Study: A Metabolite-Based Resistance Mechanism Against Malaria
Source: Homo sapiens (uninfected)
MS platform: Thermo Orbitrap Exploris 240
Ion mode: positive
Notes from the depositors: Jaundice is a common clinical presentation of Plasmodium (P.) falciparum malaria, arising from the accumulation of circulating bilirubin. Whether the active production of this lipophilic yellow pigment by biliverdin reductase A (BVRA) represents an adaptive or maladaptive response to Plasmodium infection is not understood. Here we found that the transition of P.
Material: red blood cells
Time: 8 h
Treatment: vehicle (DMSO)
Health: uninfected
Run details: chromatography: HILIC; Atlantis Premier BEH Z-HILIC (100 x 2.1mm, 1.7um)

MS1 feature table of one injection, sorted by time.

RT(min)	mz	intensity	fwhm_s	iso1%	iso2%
3.17	83.060	2.8e5	8	-	-
3.17	240.102	8.8e4	21	-	-
3.17	285.121	8.7e4	28	23	-
3.17	301.095	5.8e4	25	-	-
3.19	360.202	5.3e4	12	-	-
3.20	195.122	4.0e5	6	-	-
3.24	85.028	5.5e4	20	-	-
3.25	218.129	1.5e5	20	11	-
3.28	195.123	3.9e5	5	-	-
3.28	111.092	2.5e5	6	-	-
3.28	194.117	1.9e5	6	-	-
3.30	185.128	9.1e4	20	-	-
3.30	69.045	7.0e4	18	-	-
3.30	167.154	5.5e4	174	-	-
3.31	60.081	3.6e5	16	-	-
3.31	88.076	1.5e5	7	-	-
3.33	218.133	3.3e5	16	-	-
3.33	83.060	2.6e5	9	-	-
3.33	219.136	1.8e5	21	-	-
3.34	195.123	3.9e5	8	-	-
3.36	130.159	2.7e5	10	-	-
3.36	194.117	1.9e5	6	-	-
3.36	218.125	7.0e4	9	-	-
3.36	218.153	5.6e4	6	-	-
3.37	218.148	1.3e5	9	-	-
3.39	61.084	6.8e4	16	-	-
3.40	218.146	2.7e5	10	-	-
3.40	83.060	2.4e5	9	7	-
3.40	218.149	7.2e4	6	-	-
3.42	130.159	2.8e5	18	-	-
3.42	88.076	1.5e5	30	-	-
3.43	194.117	1.9e5	7	-	-
3.43	84.081	1.6e5	15	-	-
3.45	61.048	1.7e5	30	-	-
3.48	76.039	3.0e5	24	-	-
3.48	111.092	2.4e5	56	-	-
3.48	375.321	9.2e4	50	-	-
3.48	708.511	8.4e4	51	55	-
3.53	198.106	5.2e4	18	-	-
3.57	224.164	7.4e4	22	-	-
